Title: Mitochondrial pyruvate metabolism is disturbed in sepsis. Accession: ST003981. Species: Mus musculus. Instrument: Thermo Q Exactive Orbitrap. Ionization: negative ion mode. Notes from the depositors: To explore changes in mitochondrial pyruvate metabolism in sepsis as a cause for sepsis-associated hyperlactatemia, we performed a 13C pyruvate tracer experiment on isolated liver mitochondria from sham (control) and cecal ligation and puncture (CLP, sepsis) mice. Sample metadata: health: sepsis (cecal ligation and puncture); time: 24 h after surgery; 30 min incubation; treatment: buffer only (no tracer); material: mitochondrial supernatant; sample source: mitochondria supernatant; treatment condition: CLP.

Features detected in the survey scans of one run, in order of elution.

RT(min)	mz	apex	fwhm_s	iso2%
30.32	114.092	1.8e6	21	-
30.32	331.266	1.5e6	294	-
30.32	426.369	5.6e5	43	-
30.32	487.353	5.4e5	28	-
30.33	196.170	2.0e6	19	-
30.33	304.227	7.0e5	18	-
30.33	361.185	5.1e5	11	-
30.34	513.310	6.7e5	11	-
30.34	301.164	3.5e5	12	-
30.37	347.251	3.5e5	12	-
30.38	496.411	1.6e6	19	-
30.38	397.306	1.5e6	25	-
30.38	406.270	1.4e6	12	-
30.38	239.201	6.3e5	16	-
30.38	443.311	3.3e5	39	-
30.39	393.293	2.9e5	8	-
30.40	428.348	4.6e6	14	-
30.40	416.300	1.7e6	23	-
30.40	413.337	1.4e6	17	-
30.40	272.222	8.2e5	13	-
30.40	321.209	5.6e5	10	-
30.40	311.269	3.8e5	15	-
30.41	416.320	3.7e6	27	-
30.41	368.326	2.8e6	21	-
30.41	346.248	1.6e6	13	-
30.41	391.272	1.3e6	29	37
30.41	159.122	8.6e5	37	-
30.41	404.304	4.5e5	20	-
30.41	557.337	3.1e5	9	-
30.42	401.301	1.8e6	58	-
30.42	403.272	9.2e5	16	-
30.42	556.470	3.9e5	33	-
30.44	427.317	6.4e6	16	3
30.44	392.290	2.9e6	291	-
30.44	866.585	6.6e5	13	-
30.44	842.580	6.5e5	51	-
30.44	353.315	6.3e5	15	-
30.44	213.074	4.4e5	12	-
30.44	254.175	3.5e5	28	-
30.45	158.119	1.0e7	38	-
